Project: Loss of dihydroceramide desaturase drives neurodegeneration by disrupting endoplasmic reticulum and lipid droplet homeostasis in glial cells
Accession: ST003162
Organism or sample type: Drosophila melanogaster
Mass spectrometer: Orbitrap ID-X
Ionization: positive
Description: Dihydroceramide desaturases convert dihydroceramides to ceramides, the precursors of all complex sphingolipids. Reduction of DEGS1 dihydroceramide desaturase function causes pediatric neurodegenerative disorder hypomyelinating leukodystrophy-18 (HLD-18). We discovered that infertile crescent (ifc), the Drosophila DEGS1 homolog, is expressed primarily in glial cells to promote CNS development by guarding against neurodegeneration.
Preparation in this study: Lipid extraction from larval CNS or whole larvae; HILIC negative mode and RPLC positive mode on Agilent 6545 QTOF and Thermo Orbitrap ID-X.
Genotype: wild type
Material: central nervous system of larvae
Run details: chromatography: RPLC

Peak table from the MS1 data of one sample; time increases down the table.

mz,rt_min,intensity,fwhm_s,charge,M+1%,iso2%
894.502,16.98,2.2e5,9,1,50,-
1447.558,16.98,2.1e5,5,1,58,-
1436.568,16.98,1.3e5,3,1,55,-
765.602,16.98,1.3e5,6,-,-,-
1478.113,16.98,1.1e5,5,1,84,42
1470.042,16.98,1.1e5,6,-,-,-
833.673,16.98,8.8e4,5,-,-,-
1478.024,16.98,7.8e4,6,-,-,-
1455.043,16.98,6.1e4,5,-,-,-
812.616,16.99,1.3e5,6,1,62,-
737.511,16.99,1.1e5,4,2,108,-
1470.544,16.99,6.8e4,6,-,-,-
308.295,16.99,5.9e4,4,-,-,-
802.490,16.99,2.9e5,9,-,-,-
1458.550,16.99,2.3e5,5,-,-,-
762.575,16.99,2.2e5,6,-,-,-
732.553,16.99,2.1e5,7,-,-,-
1096.275,16.99,1.3e5,6,1,91,-
1467.035,16.99,9.7e4,5,-,-,-
785.586,16.99,9.3e4,7,-,-,-
1474.017,16.99,9.0e4,7,1,101,85
757.557,16.99,6.2e4,7,-,-,-
1481.033,17.00,1.8e5,8,1,49,-
1477.525,17.00,5.9e4,7,-,-,-
1471.045,17.00,5.4e4,4,-,-,-
702.492,17.00,5.4e4,6,2,83,-
1497.004,17.00,4.6e4,2,-,-,-
1187.767,17.00,4.5e4,6,-,-,-
834.678,17.00,4.1e4,7,-,-,-
1107.266,17.01,6.9e4,3,-,-,-
1469.039,17.01,6.4e4,7,2,202,-
854.583,17.01,4.3e4,4,-,-,-
820.482,17.01,4.1e4,4,-,-,-
830.489,17.02,9.9e4,10,1,35,-
574.483,17.02,5.3e4,5,-,-,-
1480.531,17.02,4.7e4,5,-,-,-
777.612,17.02,4.0e4,2,-,-,-
916.483,17.03,2.0e5,10,-,-,-
824.472,17.03,1.3e5,10,-,-,-
778.476,17.03,8.2e4,4,1,32,-
764.509,17.03,8.1e4,10,-,-,-
1199.260,17.03,6.4e4,4,-,-,-
841.462,17.03,5.6e4,4,1,51,-
848.482,17.03,4.7e4,4,-,-,-
1209.749,17.03,3.9e4,3,-,-,-
548.467,17.03,5.3e4,13,1,48,-
825.498,17.04,8.6e4,6,1,39,-
602.514,17.04,4.9e4,5,1,48,-
1472.057,17.04,4.3e4,4,-,-,-
763.505,17.05,3.0e5,10,-,-,-
847.479,17.05,1.1e5,4,-,-,-
938.465,17.05,1.0e5,3,1,39,-
669.506,17.05,8.1e4,6,-,-,-
798.645,17.05,7.9e4,5,-,-,-
819.481,17.05,7.3e4,6,-,-,-
960.447,17.05,5.2e4,4,-,-,-
561.449,17.05,4.7e4,4,-,-,-
748.645,17.05,6.9e4,5,1,72,-
932.450,17.05,4.5e4,6,1,48,-
220.935,17.05,4.0e4,4,-,-,-
1098.801,17.06,6.7e4,7,1,80,-
734.629,17.07,1.8e5,5,1,52,14
1484.064,17.07,1.8e5,4,1,100,46
780.574,17.08,3.9e4,7,1,44,-
816.574,17.08,1.1e5,5,1,42,-
851.488,17.08,5.5e4,19,-,-,-
799.648,17.08,4.2e4,4,-,-,-
666.639,17.12,2.7e5,11,1,42,11
920.517,17.12,1.8e5,7,1,48,-
817.642,17.12,1.3e5,6,-,-,-
829.509,17.12,1.0e5,8,-,-,-
745.589,17.12,9.8e4,6,1,24,-
1070.770,17.12,6.1e4,7,-,-,-
812.528,17.12,5.6e4,7,1,45,-
1238.283,17.12,4.7e4,3,-,-,-
717.526,17.12,4.6e4,11,-,-,-
769.585,17.12,4.6e4,5,-,-,-
859.690,17.12,4.3e4,5,-,-,-
536.165,17.13,2.6e5,7,1,43,29
943.502,17.13,8.7e4,10,-,-,-
1157.783,17.13,5.9e4,3,1,39,-
805.494,17.13,5.3e4,11,-,-,-
1135.299,17.13,4.3e4,5,2,203,-
782.509,17.14,2.4e5,6,1,60,13
788.590,17.14,1.6e5,5,1,45,-
763.527,17.14,6.9e4,4,2,79,-
685.609,17.14,4.2e4,6,-,-,-
828.506,17.14,2.2e5,8,-,-,-
728.603,17.14,1.9e5,5,1,45,12
850.488,17.14,1.4e5,11,-,-,-
802.607,17.14,9.7e4,6,1,45,-
856.505,17.14,8.2e4,12,-,-,-
773.661,17.14,6.6e4,4,1,51,-
1499.590,17.14,5.9e4,4,-,-,-
1226.791,17.14,4.9e4,5,2,75,-
1146.289,17.14,3.9e4,5,2,130,-
686.629,17.15,1.3e5,9,1,54,-
942.499,17.16,1.7e5,10,-,-,-
750.585,17.16,1.1e5,5,1,45,-
818.477,17.16,4.1e4,10,-,-,-
696.650,17.16,6.4e4,10,1,54,-
867.478,17.16,5.9e4,10,-,-,-
965.484,17.16,5.1e4,9,-,-,-
699.624,17.16,3.9e4,7,-,-,-
663.553,17.18,4.4e4,10,-,-,-
846.476,17.18,3.9e4,8,-,-,-
873.495,17.18,1.5e5,7,1,40,15
964.481,17.18,9.8e4,11,-,-,-
986.462,17.18,7.3e4,7,1,53,-
804.490,17.19,1.1e5,14,-,-,-
851.513,17.19,8.3e4,10,1,54,19
958.467,17.19,5.3e4,10,1,43,-
1008.445,17.19,3.9e4,4,1,39,-
610.540,17.19,3.8e4,6,1,53,-
220.935,17.21,5.5e4,5,-,-,-
253.239,17.21,4.0e4,28,-,-,-
587.464,17.21,1.0e5,11,1,45,-
576.475,17.23,7.3e4,5,-,-,-
503.501,17.23,3.9e4,5,-,-,-
639.640,17.23,3.1e5,5,1,43,-
611.608,17.23,1.1e5,5,1,46,-
1098.012,17.23,1.0e5,3,1,74,31
1124.975,17.24,5.9e4,5,1,85,-
583.577,17.25,1.9e5,5,1,44,10
502.498,17.25,9.0e4,6,-,-,-
818.644,17.25,4.1e4,7,-,-,-
531.408,17.27,1.7e5,2,1,32,-
1494.085,17.27,2.6e5,5,1,125,64
588.543,17.27,1.9e5,6,-,-,-
582.509,17.27,1.1e5,10,1,43,-
788.590,17.27,7.2e4,3,1,33,-
767.517,17.27,6.9e4,5,-,-,-
773.599,17.27,6.4e4,4,-,-,-
1483.594,17.27,5.1e4,3,2,107,-
1487.591,17.27,5.1e4,4,-,-,-
757.556,17.27,4.4e4,4,-,-,-
1481.101,17.27,4.0e4,5,-,-,-
747.532,17.27,3.8e4,4,2,101,-
742.538,17.28,5.6e4,3,-,-,-
603.438,17.28,5.3e4,5,1,60,-
685.617,17.28,9.3e4,6,-,-,-
1494.584,17.28,7.4e4,3,1,67,-
691.575,17.29,2.4e5,6,1,51,-
766.513,17.29,1.4e5,3,-,-,-
772.596,17.29,1.1e5,5,-,-,-
801.648,17.29,9.0e4,5,1,41,16
1475.599,17.29,5.9e4,5,2,135,-
589.546,17.29,4.9e4,5,-,-,-
905.525,17.29,4.2e4,7,-,-,-
755.530,17.29,4.1e4,5,2,85,-
1486.086,17.29,4.0e4,4,2,136,-
572.395,17.29,3.9e4,14,-,-,-
729.593,17.30,8.9e4,4,-,-,-
926.504,17.30,1.1e5,9,1,50,-
770.569,17.30,9.8e4,7,1,48,-
656.582,17.30,8.3e4,7,1,38,-
834.493,17.30,7.5e4,9,-,-,-
1497.089,17.30,5.3e4,6,-,-,-
728.618,17.30,3.9e4,4,-,-,-
684.614,17.31,2.2e5,7,-,-,-
1478.091,17.31,1.6e5,5,1,105,-
812.511,17.31,1.0e5,7,1,59,-
904.522,17.31,7.0e4,8,-,-,-
726.661,17.31,4.9e4,9,-,-,-
766.513,17.32,1.0e5,3,-,-,-
788.497,17.32,5.7e4,6,1,43,-
661.538,17.32,4.4e4,10,1,55,-
683.593,17.33,6.2e4,8,-,-,-
754.574,17.34,4.4e4,6,-,-,-
697.609,17.34,6.7e4,8,-,-,-
840.510,17.34,5.5e4,9,-,-,-
767.517,17.34,4.5e4,2,-,-,-
531.351,17.34,4.5e4,23,-,-,-
732.553,17.35,2.2e5,10,1,49,13
948.486,17.35,6.1e4,8,1,50,-
650.572,17.35,5.7e4,6,1,50,-
970.468,17.35,5.1e4,6,1,53,-
664.587,17.35,2.5e5,5,1,43,9
621.520,17.35,8.1e4,5,1,44,-
635.536,17.35,8.0e4,5,-,-,-
857.500,17.36,1.2e5,6,1,52,17
678.603,17.36,5.4e4,6,1,48,-
942.474,17.37,4.5e4,5,-,-,-
599.465,17.37,2.1e5,6,1,56,11
754.619,17.37,1.1e5,5,1,45,13
742.538,17.38,6.2e4,6,-,-,-
225.207,17.43,8.5e4,41,-,-,-
715.575,17.45,1.3e5,6,1,45,11
629.454,17.45,5.9e4,6,1,44,-
613.480,17.47,2.2e5,6,1,51,15
746.606,17.47,1.1e5,9,1,52,-
636.556,17.47,7.8e4,5,1,42,-
573.488,17.47,5.9e4,5,1,35,-
698.458,17.47,4.8e4,6,1,46,-
661.551,17.50,5.3e4,5,1,46,20
704.619,17.50,4.0e4,6,-,-,-
648.556,17.50,2.5e5,6,1,43,8
690.603,17.50,1.4e5,5,1,44,12
625.480,17.51,3.1e5,5,1,43,11
620.525,17.51,2.8e5,6,1,39,9
647.536,17.51,6.1e4,5,1,39,-
691.487,17.51,5.6e4,6,1,51,-
1070.641,17.52,6.0e4,7,-,-,-
220.935,17.52,1.1e5,40,-,-,-
242.917,17.54,9.3e4,27,-,-,-
1071.643,17.54,4.2e4,6,-,-,-
532.411,17.55,4.0e4,2,-,-,-
1039.314,17.56,2.1e5,6,1,90,85
754.536,17.56,8.1e4,6,-,-,-
327.895,17.56,4.8e4,25,-,-,-
418.881,17.56,3.9e4,24,-,-,-
1028.322,17.57,6.3e4,5,1,85,-
1026.325,17.57,4.2e4,3,-,-,-
864.266,17.58,1.8e5,6,1,79,64
524.910,17.58,6.9e4,6,2,60,-
891.277,17.59,1.3e5,5,1,79,63
905.293,17.60,4.4e4,5,1,71,-
450.431,17.60,1.0e5,6,1,31,-
1048.813,17.60,6.8e4,7,1,82,26
264.899,17.60,3.9e4,25,-,-,-
540.535,17.62,6.2e4,7,1,45,-
583.597,17.63,1.9e5,16,-,-,-
611.628,17.63,4.6e4,16,-,-,-
656.582,17.63,4.2e4,5,-,-,-
684.614,17.63,5.4e4,6,1,58,-
560.521,17.63,5.0e4,14,-,-,-
678.543,17.65,6.3e4,6,1,53,-
636.556,17.65,4.1e4,5,1,65,-
762.601,17.65,2.8e5,7,1,46,-
770.569,17.65,2.6e5,6,1,52,14
613.480,17.65,1.8e5,6,-,-,-
595.588,17.65,1.0e5,17,1,37,-
629.454,17.65,5.5e4,5,1,40,-
584.600,17.65,3.9e4,13,-,-,-
559.517,17.66,1.4e5,16,-,-,-
610.624,17.66,1.1e5,16,-,-,-
702.543,17.66,9.2e4,6,1,41,-
581.573,17.66,6.6e4,15,1,24,-
792.551,17.66,5.5e4,5,1,47,-
698.458,17.66,4.6e4,5,1,37,-
591.498,17.66,4.1e4,6,1,46,-
772.621,17.72,2.1e5,8,1,49,-
691.487,17.72,6.0e4,6,1,51,-
710.593,17.73,1.6e5,6,1,44,12
738.624,17.73,1.0e5,5,1,46,16
515.413,17.74,1.3e5,6,1,32,-
537.395,17.75,2.1e5,6,1,34,4
532.439,17.75,1.7e5,6,1,37,-
602.518,17.75,8.3e4,5,1,40,-
895.575,17.77,4.9e4,8,1,49,-
810.598,17.78,1.8e5,7,-,-,-
791.626,17.79,6.5e4,7,-,-,-
662.572,17.80,1.7e5,4,1,35,11
639.496,17.81,3.1e5,5,1,43,10
833.500,17.81,1.5e5,6,1,40,13
655.470,17.81,1.2e5,4,1,45,-
811.601,17.81,1.0e5,8,1,27,-
617.514,17.81,6.6e4,6,1,58,-
816.510,17.81,6.1e4,7,1,37,-
880.523,17.81,4.7e4,6,1,54,-
764.497,17.81,4.6e4,7,1,49,-
563.540,17.81,1.7e5,5,1,33,9
902.504,17.81,7.7e4,6,1,55,-
1408.109,17.81,7.1e4,5,1,88,46
810.493,17.81,6.7e4,6,1,48,-
946.468,17.81,6.1e4,6,1,48,-
805.499,17.81,4.6e4,5,-,-,-
1430.091,17.81,3.9e4,5,1,107,48
805.679,17.82,1.8e5,5,1,38,12
791.663,17.82,1.5e5,6,1,50,-
924.486,17.82,7.2e4,7,1,37,-
811.519,17.82,4.5e4,6,1,51,-
599.503,17.82,4.3e4,4,1,33,-
742.514,17.85,5.7e4,5,-,-,-
827.483,17.85,5.3e4,6,-,-,-
818.590,17.86,2.2e5,6,-,-,-
555.438,17.86,6.2e4,5,-,-,-
578.514,17.87,1.1e5,4,1,35,-
840.572,17.87,5.4e4,6,1,49,-
819.594,17.88,1.1e5,6,-,-,-
550.483,17.89,7.8e4,5,1,36,-
750.541,17.89,5.6e4,6,-,-,-
546.525,17.93,3.0e5,6,1,40,7
586.517,17.93,9.9e4,6,1,36,-
742.536,17.93,1.3e5,6,-,-,-
764.518,17.94,4.8e4,6,1,47,-
801.264,17.95,1.1e5,4,1,64,40
774.253,17.96,1.8e5,6,1,68,50
743.540,17.96,5.2e4,7,-,-,-
288.922,17.96,4.3e4,40,-,-,-
716.522,17.97,5.2e4,6,-,-,-
994.465,18.00,4.2e4,4,1,31,-
859.516,18.01,1.9e5,4,1,47,17
568.566,18.01,1.2e5,17,-,-,-
768.527,18.01,7.1e4,3,1,59,-
853.503,18.01,6.4e4,10,1,38,-
944.491,18.01,5.8e4,4,1,35,-
748.541,18.01,8.3e4,54,-,-,-
950.502,18.01,6.9e4,4,1,48,-
972.483,18.01,6.0e4,4,1,47,-
837.533,18.01,5.1e4,5,1,52,-
790.512,18.02,6.2e4,4,1,40,-
766.553,18.02,4.4e4,7,1,48,-
730.612,18.03,1.0e5,6,1,34,-
604.530,18.03,1.0e5,5,1,45,-
836.508,18.03,9.4e4,5,1,41,-
928.520,18.03,9.0e4,5,1,49,-
842.525,18.03,8.0e4,5,1,55,-
576.499,18.03,6.8e4,5,1,39,-
1460.140,18.03,2.8e5,5,1,94,-
1482.121,18.03,1.1e5,5,1,96,47
814.526,18.03,1.1e5,6,1,44,17
768.531,18.03,9.0e4,6,-,-,-
730.605,18.03,8.2e4,5,1,43,-
906.538,18.03,5.2e4,5,1,54,-
569.570,18.04,5.0e4,16,-,-,-
755.565,18.04,4.1e4,7,-,-,-
803.663,18.05,4.9e4,5,-,-,-
734.587,18.05,4.8e4,7,-,-,-
589.555,18.06,2.7e5,6,1,50,11
1462.147,18.06,1.3e5,5,1,52,-
1498.614,18.06,4.8e4,3,1,73,-
1498.116,18.06,1.7e5,5,1,115,-
738.624,18.06,4.4e4,6,-,-,-
689.612,18.06,4.2e4,3,-,-,-
774.611,18.07,6.9e4,3,1,43,-
814.632,18.08,7.9e4,5,1,47,-
819.658,18.08,7.3e4,6,1,57,-
1494.136,18.08,3.1e5,5,1,36,18
785.528,18.08,7.9e4,5,-,-,-
747.612,18.08,7.5e4,6,-,-,-
790.606,18.08,7.4e4,5,1,30,-
688.609,18.08,5.5e4,5,-,-,-
1464.153,18.08,4.4e4,5,-,-,-
1495.622,18.09,5.1e4,4,2,108,-
791.627,18.10,3.0e5,6,1,49,16
666.567,18.11,2.0e5,5,1,46,13
606.554,18.11,1.9e5,6,1,26,-
830.521,18.11,1.8e5,6,1,53,12
746.609,18.11,1.7e5,5,1,33,-
784.524,18.11,1.7e5,6,-,-,-
852.503,18.11,1.2e5,7,-,-,-
944.515,18.11,9.7e4,7,1,48,-
922.533,18.11,9.6e4,6,-,-,-
736.645,18.11,7.9e4,4,1,66,-
858.520,18.11,7.7e4,8,-,-,-
804.623,18.11,6.3e4,5,1,50,-
966.496,18.11,5.4e4,8,-,-,-
765.542,18.11,5.1e4,4,-,-,-
1485.132,18.11,3.9e4,4,-,-,-
746.631,18.11,3.8e4,6,-,-,-
853.529,18.11,1.1e5,9,1,47,24
739.572,18.11,8.5e4,6,1,47,-
848.491,18.11,4.9e4,7,1,43,-
694.598,18.12,1.3e5,5,1,48,-
847.511,18.13,7.7e4,7,-,-,-
806.507,18.13,6.8e4,8,1,55,-
869.494,18.13,6.1e4,8,1,40,-
920.490,18.13,3.9e4,6,-,-,-
875.510,18.14,1.5e5,8,1,44,13
960.486,18.15,4.0e4,6,1,42,-
988.478,18.16,5.0e4,6,-,-,-
766.534,18.17,2.5e5,2,1,47,-
780.552,18.17,2.0e5,2,-,-,-
520.509,18.17,8.8e4,2,-,-,-
705.521,18.17,8.3e4,6,-,-,-
772.619,18.17,5.8e4,3,-,-,-
703.508,18.17,3.9e4,3,-,-,-
550.629,18.17,1.9e5,6,1,40,-
460.269,18.17,1.7e5,15,1,32,-
530.348,18.17,1.6e5,15,1,29,-
792.568,18.17,1.4e5,6,1,36,-
502.316,18.17,9.5e4,5,-,-,-
274.274,18.17,8.6e4,18,-,-,-
659.513,18.17,7.1e4,2,-,-,-
333.335,18.17,6.5e4,4,-,-,-
449.327,18.17,6.0e4,2,-,-,-
980.594,18.17,6.0e4,8,1,52,-
515.367,18.17,6.0e4,2,-,-,-
562.402,18.17,5.7e4,2,-,-,-
232.116,18.17,5.7e4,19,-,-,-
678.479,18.17,5.4e4,8,-,-,-
1024.619,18.17,5.0e4,13,1,68,-
810.557,18.17,4.7e4,11,1,59,-
532.385,18.17,4.7e4,3,-,-,-
388.254,18.17,4.6e4,9,-,-,-
471.340,18.17,4.5e4,3,-,-,-
485.290,18.17,4.5e4,5,-,-,-
571.429,18.17,4.4e4,2,2,43,-
612.374,18.17,4.3e4,11,-,-,-
952.578,18.17,4.2e4,9,1,59,-
440.410,18.17,4.2e4,2,-,-,-
537.380,18.17,4.2e4,7,2,77,-
898.610,18.17,4.2e4,5,-,-,-
996.603,18.17,4.0e4,11,1,62,-
849.518,18.17,4.0e4,16,-,-,-
408.368,18.17,3.9e4,9,-,-,-
672.411,18.17,3.8e4,10,-,-,-
772.585,18.18,2.0e5,7,1,52,18
559.517,18.18,4.4e4,6,-,-,-
